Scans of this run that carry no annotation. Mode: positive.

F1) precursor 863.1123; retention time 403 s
99.0741:34,
101.0914:37,
115.0712:39,
117.0888:74,
175.1313:77,
186.1227:99,
215.1450:91,
233.1702:33,
244.1641:100,
273.1853:90,
291.2143:30,
302.2071:62,
331.2297:41,
389.2568:35,
447.2970:45,
505.3377:42,
563.3763:37,
679.4637:58,
853.5743:30,
859.0872:39,
859.5723:44,
859.6670:32

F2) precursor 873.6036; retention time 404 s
81.0252:2,
117.0882:3,
157.1161:3,
175.1319:3,
186.1215:2,
302.2051:3,
331.2122:2,
445.2826:1,
447.2928:2,
476.8209:1,
505.3546:3,
621.4407:2,
622.4262:2,
623.4204:1,
679.4521:2,
737.4952:2,
795.5259:1,
866.8945:1,
870.1102:3,
871.1305:7,
871.6273:6,
873.6007:100

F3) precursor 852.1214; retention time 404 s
99.0781:10,
101.0916:42,
108.0826:40,
115.0717:19,
117.0883:66,
137.1032:12,
157.1216:10,
159.1353:20,
166.1246:31,
175.1319:100,
195.1467:17,
204.1529:22,
224.1691:12,
233.1745:60,
262.1927:20,
271.1906:10,
283.2625:28,
291.2170:52,
291.7107:12,
320.2401:12,
320.7335:11,
349.2628:18

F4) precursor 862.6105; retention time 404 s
101.0906:40,
115.0710:48,
117.0872:88,
145.1194:63,
175.1320:47,
186.1224:76,
215.1438:70,
233.1721:52,
244.1651:100,
273.1851:92,
302.2100:40,
331.2297:69,
389.2512:38,
447.2938:68,
505.3365:41,
563.3810:45,
679.4589:77,
737.5125:50,
858.5890:67,
858.6698:71,
859.0822:40,
859.5836:54

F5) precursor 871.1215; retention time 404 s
99.0758:76,
115.0722:39,
117.0893:44,
145.1213:54,
157.1052:51,
175.1278:50,
186.1223:60,
215.1516:55,
233.1667:76,
244.1574:72,
262.1945:30,
389.2710:60,
425.3025:32,
505.3302:69,
563.3758:71,
619.4087:30,
621.4191:66,
679.4330:30,
737.5134:31,
795.5347:64,
853.5829:53,
871.1260:100

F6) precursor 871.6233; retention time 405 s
99.0759:19,
117.0859:27,
145.1206:24,
186.1219:26,
215.1423:22,
233.1736:16,
234.1762:16,
244.1617:28,
309.2771:20,
389.2522:39,
447.2867:20,
505.3350:55,
563.3789:37,
621.4243:42,
679.4524:25,
737.4975:35,
738.5033:27,
739.5071:20,
853.5869:41,
868.6372:26,
869.1495:17,
871.6236:100

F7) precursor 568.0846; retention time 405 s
87.0392:9,
99.0749:22,
108.0830:40,
115.0741:12,
117.0890:49,
138.1048:11,
157.1217:33,
166.1304:12,
173.1144:22,
175.1314:40,
195.1471:9,
204.1522:9,
233.1788:12,
291.2155:18,
310.3079:12,
311.2420:10,
327.3314:9,
354.8881:9,
411.3591:100,
412.3636:13,
565.5771:9,
565.6206:9

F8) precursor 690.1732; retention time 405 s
87.0380:24,
101.0901:23,
108.0827:47,
115.0712:58,
117.0870:100,
137.1032:88,
166.1250:70,
175.1320:65,
186.1216:31,
195.1471:38,
195.8056:22,
215.1582:33,
224.1690:24,
233.1716:63,
273.1816:54,
291.2142:40,
398.2715:21,
447.2959:54,
505.3279:29,
563.3782:32,
621.4185:28,
679.4589:30

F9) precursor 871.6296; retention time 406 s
101.0926:16,
117.0861:15,
145.1225:16,
186.1216:17,
215.1458:13,
233.1701:18,
273.1779:21,
302.2078:21,
331.2282:18,
371.2411:13,
389.2668:37,
487.3154:14,
505.3499:16,
563.3703:37,
621.4243:26,
679.4136:15,
737.4944:24,
795.5384:14,
853.5974:17,
854.6000:15,
869.6530:13,
871.6364:100

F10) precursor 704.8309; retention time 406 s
99.0762:19,
108.0810:8,
115.0724:13,
117.0884:21,
146.1101:8,
157.1217:14,
175.1319:21,
206.1430:8,
215.1442:7,
215.1610:7,
228.8152:9,
233.1809:19,
244.1693:9,
283.2659:17,
291.1627:8,
291.2173:7,
365.1353:100,
366.1417:19,
438.2841:7,
444.2653:8,
467.3117:14,
525.3524:10

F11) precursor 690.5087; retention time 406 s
81.0278:39,
99.0760:70,
108.0816:96,
115.0728:27,
117.0871:80,
137.1021:49,
157.1204:39,
166.1275:41,
175.1317:100,
177.1192:30,
186.1234:82,
195.1457:42,
215.1501:29,
233.1744:82,
244.1677:37,
273.1876:37,
291.2125:27,
389.2538:49,
447.2965:64,
563.3795:41,
621.4158:44,
679.4617:45

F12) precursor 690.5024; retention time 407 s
87.0386:35,
99.0767:59,
101.0912:28,
108.0815:74,
115.0734:29,
117.0865:84,
137.1032:100,
157.1200:25,
159.1360:27,
166.1283:49,
175.1319:70,
186.1227:36,
195.1453:31,
206.1349:38,
215.1481:47,
233.1736:73,
244.1633:37,
273.1867:29,
389.2494:32,
447.2937:38,
621.4128:23,
679.4692:27

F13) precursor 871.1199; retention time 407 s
133.0811:18,
157.1225:18,
179.0708:14,
186.1199:44,
244.1661:29,
273.1833:35,
310.1934:15,
311.7224:14,
351.2511:13,
427.2864:14,
445.2368:15,
445.2708:13,
447.2909:25,
505.3429:34,
545.3587:13,
679.4696:26,
680.4704:34,
737.4908:32,
796.5463:34,
853.5672:21,
854.5809:17,
871.1238:100

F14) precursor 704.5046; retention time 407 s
108.0830:37,
115.0686:8,
117.0874:23,
137.1017:14,
157.1193:19,
175.1326:20,
176.1237:8,
215.1467:7,
261.1340:9,
283.2611:24,
290.1500:10,
322.1981:7,
325.2193:14,
365.1359:100,
366.1414:18,
367.1374:13,
447.2900:8,
467.3188:12,
496.8301:8,
554.3712:8,
621.4161:14,
704.5062:8

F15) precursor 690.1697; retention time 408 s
99.0752:32,
101.0933:25,
108.0820:85,
115.0697:37,
117.0870:100,
137.1045:83,
157.1195:29,
166.1269:63,
175.1320:99,
186.1205:58,
195.1478:68,
214.1549:21,
215.1491:77,
233.1737:83,
244.1657:23,
253.8437:28,
273.1874:34,
291.2124:34,
389.2531:24,
447.2923:30,
456.3147:22,
505.3412:29

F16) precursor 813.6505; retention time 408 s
89.0596:2,
115.0705:3,
166.1245:2,
273.1844:4,
283.2649:3,
285.0075:3,
309.2794:2,
326.9702:2,
355.0663:3,
356.0646:3,
409.3020:2,
456.8132:2,
467.3212:4,
496.3273:3,
603.4045:4,
621.4229:2,
641.4361:2,
809.7030:3,
810.7032:4,
811.6348:3,
811.6837:2,
813.6404:100

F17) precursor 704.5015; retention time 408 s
115.0728:11,
117.0881:24,
157.1197:8,
175.1362:11,
233.1739:22,
267.8508:9,
283.2661:14,
290.1562:9,
305.8669:7,
349.2592:9,
357.1909:7,
363.9106:12,
365.1378:100,
366.1356:7,
367.2715:7,
467.3142:9,
487.8229:7,
496.3401:8,
539.2864:6,
563.3757:9,
679.4656:8,
704.4930:9

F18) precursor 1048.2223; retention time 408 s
157.1113:3,
186.1106:2,
215.1625:3,
293.1995:2,
302.2119:2,
389.2567:2,
398.2620:2,
447.2929:3,
483.3143:2,
554.3698:2,
621.4127:3,
664.4749:3,
679.4673:3,
720.5286:2,
795.5392:4,
898.2114:3,
912.6263:5,
996.0883:2,
1045.2396:8,
1045.7549:16,
1046.2395:12,
1048.2250:100

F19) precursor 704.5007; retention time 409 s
99.0769:22,
101.0904:10,
108.0790:17,
115.0710:17,
117.0871:42,
137.1017:11,
157.1249:15,
175.1312:36,
186.1209:14,
204.1484:9,
233.1767:39,
267.1779:17,
283.2638:36,
329.1877:9,
365.1343:100,
366.1410:18,
438.2863:10,
447.2937:10,
467.3164:10,
563.3793:13,
621.4141:9,
704.5056:26

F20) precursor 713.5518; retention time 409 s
99.0776:13,
101.0906:14,
117.0858:24,
118.0843:9,
135.1120:7,
157.1192:11,
166.1240:12,
175.1264:19,
195.1465:12,
273.1844:9,
291.2127:9,
365.1502:9,
505.3300:8,
709.6483:8,
710.1015:8,
710.4723:23,
710.8038:10,
711.1311:11,
711.4758:13,
711.5751:30,
711.8094:21,
713.5539:100

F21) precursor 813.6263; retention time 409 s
101.0930:70,
117.0845:50,
233.1776:46,
235.1623:42,
247.8247:74,
283.2533:100,
284.2635:66,
309.2782:72,
310.2910:42,
311.2620:42,
355.0727:78,
357.0871:44,
379.7369:49,
380.2612:55,
389.2670:46,
416.0554:52,
661.9521:57,
809.7125:71,
810.5464:69,
810.6985:44,
811.6033:72,
811.6521:49

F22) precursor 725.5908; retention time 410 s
138.0979:7,
144.0980:7,
175.1315:7,
278.8316:9,
301.1925:6,
381.1807:7,
495.2621:14,
551.3215:23,
552.3101:7,
607.3954:27,
608.3746:8,
641.4053:11,
663.4490:44,
664.4598:29,
665.4352:8,
685.4030:8,
685.4379:9,
686.4522:10,
706.8465:6,
721.5662:6,
723.5781:34,
725.5891:100

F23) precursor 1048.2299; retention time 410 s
117.0921:2,
206.1384:5,
236.1551:2,
261.1311:2,
389.2562:3,
489.2268:2,
563.3767:2,
622.0383:2,
622.4187:3,
679.4613:4,
680.4620:2,
795.5525:3,
853.5815:2,
911.6069:3,
969.6635:2,
1037.7043:2,
1044.9307:2,
1045.2394:8,
1045.7596:17,
1046.2490:8,
1046.7146:4,
1048.2291:100

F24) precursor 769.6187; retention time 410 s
81.0277:3,
99.0747:3,
117.0863:4,
157.1192:2,
160.9735:2,
166.9776:2,
175.1329:10,
183.0038:2,
197.0108:3,
215.1431:2,
229.0046:4,
283.2608:5,
309.2793:7,
311.1425:3,
413.3753:4,
453.4587:2,
728.7913:2,
765.5637:2,
765.6710:3,
766.5796:3,
767.6007:11,
769.6158:100

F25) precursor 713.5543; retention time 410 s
87.0375:12,
99.0753:24,
108.0809:11,
117.0883:16,
157.1218:17,
166.1293:18,
175.1284:23,
186.1193:13,
187.7789:10,
195.1469:9,
215.1480:16,
233.1722:16,
273.1908:10,
447.2857:8,
505.3409:12,
563.3822:13,
621.4174:12,
710.4689:12,
710.7935:20,
711.4779:10,
711.5714:40,
713.5559:100

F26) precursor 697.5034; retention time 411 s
101.0921:35,
117.0891:44,
175.1338:34,
186.1220:39,
228.8149:41,
244.1693:56,
247.8270:39,
273.1863:42,
286.8657:32,
389.2538:45,
409.2696:73,
409.7670:31,
438.2895:100,
438.7889:45,
447.2981:66,
467.3098:70,
496.3250:55,
525.3577:53,
554.3724:27,
583.3921:33,
603.3978:28,
621.4216:29

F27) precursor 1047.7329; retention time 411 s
115.0663:3,
157.0972:3,
157.1207:3,
175.1312:6,
186.1250:2,
235.1541:2,
389.2633:4,
505.3106:2,
563.3694:3,
564.3774:2,
679.4673:4,
680.4556:3,
795.5414:7,
853.5864:2,
855.4604:2,
917.5023:2,
970.6844:2,
1006.7051:3,
1038.7224:2,
1045.2478:10,
1045.7600:12,
1047.7280:100

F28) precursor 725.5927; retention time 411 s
87.0399:9,
108.0807:9,
115.0740:12,
117.0877:22,
175.1299:8,
186.1281:10,
397.3384:7,
495.2686:10,
551.3357:18,
552.3429:11,
607.3942:16,
608.4075:9,
663.4502:47,
664.4584:28,
665.4645:20,
685.4340:11,
718.1446:8,
718.7343:7,
722.4522:8,
723.4850:10,
723.5847:17,
725.5914:100

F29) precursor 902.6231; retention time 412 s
166.1252:5,
175.1262:7,
214.1302:6,
291.2494:6,
309.2731:16,
310.2078:7,
354.0526:5,
441.3204:6,
479.1888:5,
505.3274:5,
599.1871:6,
623.4175:7,
678.4525:6,
705.2165:5,
737.5124:6,
874.7869:5,
899.6446:12,
899.7712:5,
899.9305:10,
900.1523:8,
900.6445:18,
902.6183:100

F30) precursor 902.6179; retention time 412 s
117.0874:6,
133.0906:4,
159.1369:6,
175.1301:4,
215.1502:4,
331.2211:7,
470.3213:5,
501.2762:4,
505.3342:3,
647.9504:4,
718.3685:4,
737.5045:6,
898.6474:4,
899.1324:4,
899.6005:4,
899.6451:4,
899.6847:7,
899.9600:11,
900.1293:12,
900.2922:10,
900.6412:13,
902.6228:100

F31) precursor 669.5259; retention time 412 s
124.0808:3,
191.1638:3,
195.1476:3,
203.1797:4,
293.2794:4,
300.2873:3,
325.2007:6,
365.2715:3,
385.1088:3,
415.3354:3,
475.8047:3,
497.2279:4,
515.3066:3,
625.9821:3,
648.4744:4,
648.5899:3,
666.5162:4,
666.5651:6,
666.6456:3,
667.3950:4,
667.5760:13,
669.5263:100

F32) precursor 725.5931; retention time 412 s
149.1255:5,
292.9744:4,
309.2766:9,
411.3662:5,
439.2043:8,
476.2743:4,
495.2589:4,
496.2676:5,
551.3305:8,
552.3247:6,
597.3094:4,
607.3942:13,
608.3946:9,
663.3981:5,
663.4513:37,
664.4586:24,
666.4640:4,
685.4337:8,
722.6224:4,
723.3893:5,
723.5779:10,
725.5912:100

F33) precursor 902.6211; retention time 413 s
157.1174:4,
159.1356:4,
166.1281:3,
233.1750:5,
244.1720:3,
273.1880:4,
309.2837:5,
679.4545:3,
737.5169:4,
795.5361:3,
796.5429:4,
853.5820:4,
898.9714:3,
899.1578:4,
899.6030:10,
899.7425:4,
899.9475:3,
900.1495:8,
900.6392:18,
900.6979:7,
901.1135:6,
902.6208:100

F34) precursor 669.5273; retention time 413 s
89.0530:5,
101.0947:5,
117.0876:5,
123.0938:4,
171.0443:4,
186.1243:5,
264.1878:5,
270.0039:4,
301.1743:4,
311.2191:5,
325.2017:8,
365.1383:15,
399.3820:4,
406.8125:4,
425.3112:5,
602.7088:4,
648.3513:4,
650.5911:5,
666.4288:5,
667.4061:4,
667.5455:30,
669.5311:100

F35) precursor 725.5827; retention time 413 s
117.0838:6,
118.0932:4,
197.0709:3,
272.9066:3,
365.1082:3,
368.6911:3,
409.2663:4,
412.3943:4,
495.2668:4,
512.3500:3,
533.3110:3,
551.3235:6,
552.3331:4,
607.3875:15,
608.3885:4,
641.4044:5,
663.4625:16,
664.4501:14,
685.4311:9,
722.4723:4,
723.5812:4,
725.5916:100

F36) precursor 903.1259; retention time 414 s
186.1204:8,
194.7769:3,
317.8903:2,
389.2477:4,
403.2787:2,
485.3596:2,
509.3140:2,
563.3771:3,
621.4229:3,
622.4171:3,
793.4911:2,
796.5446:3,
853.5834:4,
892.6492:3,
899.6369:7,
899.9525:5,
900.1280:9,
900.6501:10,
901.1321:4,
901.4818:2,
901.6119:26,
903.1251:100

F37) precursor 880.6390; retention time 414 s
99.0769:21,
101.0920:17,
108.0815:20,
115.0715:16,
117.0867:77,
137.1062:58,
157.1216:29,
166.1273:38,
173.1146:15,
175.1334:100,
195.1442:20,
204.1556:56,
217.1062:16,
233.1738:87,
234.1814:21,
291.2216:42,
309.2753:26,
310.2752:16,
347.2391:19,
349.7724:15,
465.3377:17,
476.3001:17

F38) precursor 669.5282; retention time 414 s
137.1039:5,
205.1587:4,
227.1331:4,
233.1572:6,
241.0969:3,
247.2024:3,
305.8685:4,
312.2995:3,
325.1966:7,
365.1342:4,
402.3904:4,
412.3110:3,
440.3224:3,
450.0999:3,
577.4816:3,
601.0004:4,
603.4105:4,
630.4509:3,
636.3249:4,
667.3356:4,
667.5472:12,
669.5314:100

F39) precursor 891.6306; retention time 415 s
117.0874:54,
175.1296:47,
186.1223:70,
215.1436:100,
233.1717:80,
244.1630:75,
264.1798:41,
272.1815:31,
273.1857:82,
302.2071:36,
302.7065:37,
331.2296:41,
360.2484:36,
389.2481:26,
447.2972:42,
563.3818:30,
621.4238:25,
737.4966:33,
853.5833:33,
887.5952:39,
888.0980:88,
888.6085:36

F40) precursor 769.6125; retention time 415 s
125.0968:2,
153.1195:3,
169.0570:2,
191.1831:2,
197.0611:2,
229.0010:4,
239.1549:3,
283.0961:2,
283.2818:2,
284.2474:2,
284.2849:2,
309.2776:3,
335.2337:2,
359.1878:2,
368.1145:2,
409.3975:2,
423.1693:2,
442.3610:2,
457.2040:2,
767.5208:2,
767.5672:2,
769.6144:100

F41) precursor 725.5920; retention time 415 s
117.0875:4,
163.0747:4,
171.0918:3,
233.1729:3,
233.2306:3,
259.8512:3,
331.1363:3,
356.9544:4,
439.2136:3,
467.2023:3,
535.4876:3,
551.3276:14,
552.3263:6,
607.4044:7,
608.3895:6,
663.4536:22,
664.4587:19,
685.4249:4,
686.4464:5,
723.5131:3,
723.5726:7,
725.5872:100

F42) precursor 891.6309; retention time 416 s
115.0709:34,
117.0871:79,
157.1205:31,
175.1314:69,
186.1219:75,
215.1418:69,
233.1725:47,
244.1669:81,
273.1854:90,
299.7275:36,
302.2087:100,
302.7088:36,
331.2278:64,
389.2684:47,
447.3020:39,
621.4183:62,
679.4600:48,
795.5422:40,
853.5817:33,
887.5939:55,
888.1097:48,
888.6049:60

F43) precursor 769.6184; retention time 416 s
87.0380:2,
113.1317:1,
117.0857:2,
193.1547:1,
198.9908:3,
223.0966:1,
244.1219:1,
263.0895:1,
283.2633:5,
305.6908:2,
309.2778:2,
409.1387:1,
435.2801:3,
461.2526:2,
688.0817:2,
727.0165:2,
764.8325:2,
766.1790:2,
766.5463:2,
766.6675:2,
767.6525:3,
769.6166:100

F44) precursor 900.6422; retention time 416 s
117.0863:35,
157.1048:25,
186.1280:32,
196.1032:24,
215.1436:49,
233.1749:20,
273.1872:66,
293.2068:23,
322.2270:19,
360.2410:25,
438.2096:20,
447.2948:52,
448.2902:26,
619.4235:21,
622.4274:43,
679.4619:38,
717.4546:23,
737.4943:27,
795.5449:30,
897.6725:24,
898.6445:19,
900.6406:100

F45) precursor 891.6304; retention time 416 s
99.0764:49,
117.0869:84,
157.1187:66,
175.1323:62,
186.1229:62,
215.1436:100,
233.1743:64,
244.1680:58,
273.1884:86,
302.2082:68,
302.7087:63,
331.2283:66,
331.7303:41,
389.2567:45,
447.2914:51,
505.3415:56,
563.3721:52,
621.4095:46,
679.4578:46,
887.6041:77,
888.1030:58,
888.6061:49

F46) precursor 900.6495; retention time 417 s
99.0746:24,
115.0732:22,
117.0879:39,
157.1184:30,
186.1224:44,
233.1745:33,
244.1741:23,
273.2083:22,
302.2093:22,
331.2290:34,
389.2485:22,
505.3272:39,
592.4163:25,
621.4160:59,
679.4497:33,
735.5012:22,
737.5104:31,
795.5455:30,
853.5972:55,
891.6564:20,
892.6268:24,
900.6409:100

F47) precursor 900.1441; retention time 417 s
101.0905:14,
108.0813:14,
117.0869:22,
157.0989:12,
175.1298:11,
177.1183:16,
217.1059:11,
233.1771:13,
235.1587:19,
302.2096:19,
313.1955:11,
331.2121:16,
447.2861:13,
505.3302:14,
513.3452:14,
583.2741:11,
679.4570:15,
737.5130:20,
795.5503:14,
796.5504:12,
897.6782:11,
900.1418:100

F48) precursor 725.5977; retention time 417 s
117.0851:7,
143.0144:4,
147.1177:4,
166.1254:6,
175.1286:8,
204.1487:3,
309.2836:4,
379.2315:4,
409.3862:3,
413.1944:3,
439.1996:4,
495.2650:10,
551.3321:14,
552.3292:4,
607.3907:6,
663.4547:42,
664.4569:13,
665.4648:4,
685.4460:7,
723.5822:3,
724.0486:4,
725.5902:100

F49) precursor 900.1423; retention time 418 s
99.0752:8,
117.0885:17,
157.0993:10,
175.1296:17,
186.1173:15,
215.1421:17,
224.1657:14,
233.1741:13,
244.1669:9,
245.1647:10,
273.1819:9,
291.2166:22,
313.2001:10,
447.2980:17,
505.3382:19,
561.3617:9,
563.3710:22,
679.4611:13,
737.4919:24,
795.5482:14,
835.5821:10,
900.1492:100

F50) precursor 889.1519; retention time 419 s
99.0758:45,
115.0708:53,
117.0865:98,
157.1003:43,
175.1297:78,
186.1220:100,
215.1424:81,
233.1759:60,
235.1590:40,
244.1662:53,
273.1872:89,
302.2068:89,
331.2286:62,
389.2624:50,
447.2936:34,
505.3293:45,
563.3745:45,
621.4177:47,
679.4603:64,
737.4976:51,
795.5438:37,
853.5861:34

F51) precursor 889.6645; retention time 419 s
99.0749:55,
101.0912:47,
117.0882:87,
175.1315:50,
186.1216:80,
206.1400:43,
215.1442:54,
233.1723:41,
244.1632:100,
273.1844:60,
273.2069:34,
302.2072:72,
331.2352:64,
389.2563:58,
447.2928:56,
505.3381:67,
563.3768:77,
621.4164:52,
679.4588:54,
737.5106:52,
795.5452:45,
853.5878:48

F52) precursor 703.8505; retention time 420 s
99.0747:28,
108.0821:21,
115.0704:18,
117.0871:60,
137.1041:11,
166.1227:17,
174.1216:10,
175.1296:34,
197.1107:10,
213.1213:14,
232.1127:18,
233.1756:26,
273.1902:15,
283.2666:86,
284.2660:24,
289.1625:11,
291.1510:9,
291.2004:9,
319.6883:9,
349.2605:14,
365.1370:100,
366.1372:12

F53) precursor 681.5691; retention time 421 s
87.0399:8,
99.0749:4,
101.0922:8,
108.0822:12,
115.0733:7,
117.0872:31,
137.1052:12,
157.1211:7,
166.1275:7,
173.1161:3,
175.1315:36,
204.1502:3,
233.1759:21,
291.2181:5,
337.1050:44,
338.1076:8,
365.1368:100,
366.1408:24,
569.3174:11,
625.3821:9,
679.5557:5,
681.5607:30

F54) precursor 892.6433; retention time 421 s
81.0264:35,
115.0716:48,
117.0891:69,
157.1205:47,
175.1308:97,
186.1244:54,
215.1449:66,
233.1715:43,
244.1632:86,
273.1857:100,
291.2195:38,
302.2013:81,
331.2339:97,
349.2547:38,
447.2973:46,
505.3338:81,
563.3785:43,
621.4278:53,
679.4604:82,
680.4675:38,
737.5003:50,
795.5482:54

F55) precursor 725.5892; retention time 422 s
101.0615:2,
115.0711:2,
175.1315:4,
195.7728:2,
277.1983:2,
283.2594:4,
291.2159:2,
309.2734:4,
328.1794:2,
371.1890:2,
495.2652:10,
496.2657:2,
551.3299:8,
552.3291:2,
607.3913:5,
608.3871:3,
663.4558:18,
664.4604:7,
665.4756:2,
685.4331:4,
723.5855:5,
725.5916:100

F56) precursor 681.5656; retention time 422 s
99.0762:3,
101.0914:3,
108.0820:17,
115.0707:5,
117.0880:23,
157.1199:6,
166.1301:3,
175.1314:11,
204.1517:4,
224.1696:3,
233.1803:5,
291.2204:3,
337.1053:48,
338.1059:15,
365.1366:100,
366.1407:23,
367.2733:4,
679.4482:4,
679.5751:3,
681.5626:47

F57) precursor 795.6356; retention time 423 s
101.0924:3,
117.0882:4,
159.1376:4,
175.1289:3,
191.1814:3,
247.8206:4,
302.2073:3,
309.2760:4,
325.2245:3,
364.2224:3,
368.2629:4,
410.2715:3,
439.9807:4,
447.2861:3,
458.3312:4,
467.2861:3,
525.3601:5,
580.5129:3,
641.4693:4,
680.4662:4,
791.6902:5,
795.6315:100

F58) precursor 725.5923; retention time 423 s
232.1187:2,
233.1534:2,
233.1774:2,
283.2600:3,
284.2674:2,
306.2145:2,
309.2760:3,
383.1378:2,
397.3873:3,
495.2659:2,
496.3353:2,
551.3325:2,
607.3921:6,
608.3987:2,
663.4545:16,
664.4640:11,
665.4752:2,
679.4562:2,
685.4342:2,
722.6486:2,
723.5750:3,
725.5881:100

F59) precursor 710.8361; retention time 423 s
108.0835:9,
115.0700:7,
117.0883:21,
118.0906:11,
137.1035:11,
157.1175:8,
163.0742:9,
166.1230:14,
175.1285:23,
195.1469:12,
215.1517:12,
365.1355:100,
366.1406:41,
367.1374:12,
679.4594:10,
680.4557:8,
706.8240:16,
707.1483:24,
707.4893:23,
707.5802:56,
708.5833:28,
708.6434:7

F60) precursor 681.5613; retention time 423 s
108.0812:9,
115.0710:4,
117.0882:8,
137.1045:10,
166.1237:5,
175.1302:17,
233.1733:8,
300.2885:4,
337.1032:56,
338.1074:11,
339.1048:4,
365.1382:100,
366.1385:18,
679.5662:4,
681.5647:43

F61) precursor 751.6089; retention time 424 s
162.1310:4,
177.1118:4,
243.1638:3,
255.2408:4,
264.2726:6,
273.2623:4,
279.1971:5,
283.2640:5,
327.2141:4,
348.1224:4,
365.1340:6,
371.2206:3,
384.3328:4,
406.3573:3,
423.3963:7,
547.5284:4,
583.3833:3,
620.3705:4,
748.5201:4,
748.6439:4,
749.6298:4,
751.6051:100

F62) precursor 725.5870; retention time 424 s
137.1069:1,
157.1158:1,
175.1258:3,
233.1791:2,
252.1432:2,
291.2117:2,
304.2413:2,
309.2780:3,
310.2776:2,
365.1380:2,
439.1934:2,
495.2716:5,
551.3260:2,
607.3911:4,
608.3939:6,
663.4565:13,
664.4568:7,
665.4691:2,
686.4435:3,
723.5781:4,
723.8314:2,
725.5893:100

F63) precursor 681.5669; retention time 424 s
108.0819:6,
115.0671:4,
117.0896:7,
137.1053:4,
157.1204:4,
175.1297:4,
337.1030:39,
338.1070:8,
365.1366:100,
365.1806:4,
366.1425:26,
367.1301:4,
681.5619:32

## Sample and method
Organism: Homo sapiens
MS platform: maXis
Material: skin
Clinical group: healthy
Study: DrugMetabolism
Tags: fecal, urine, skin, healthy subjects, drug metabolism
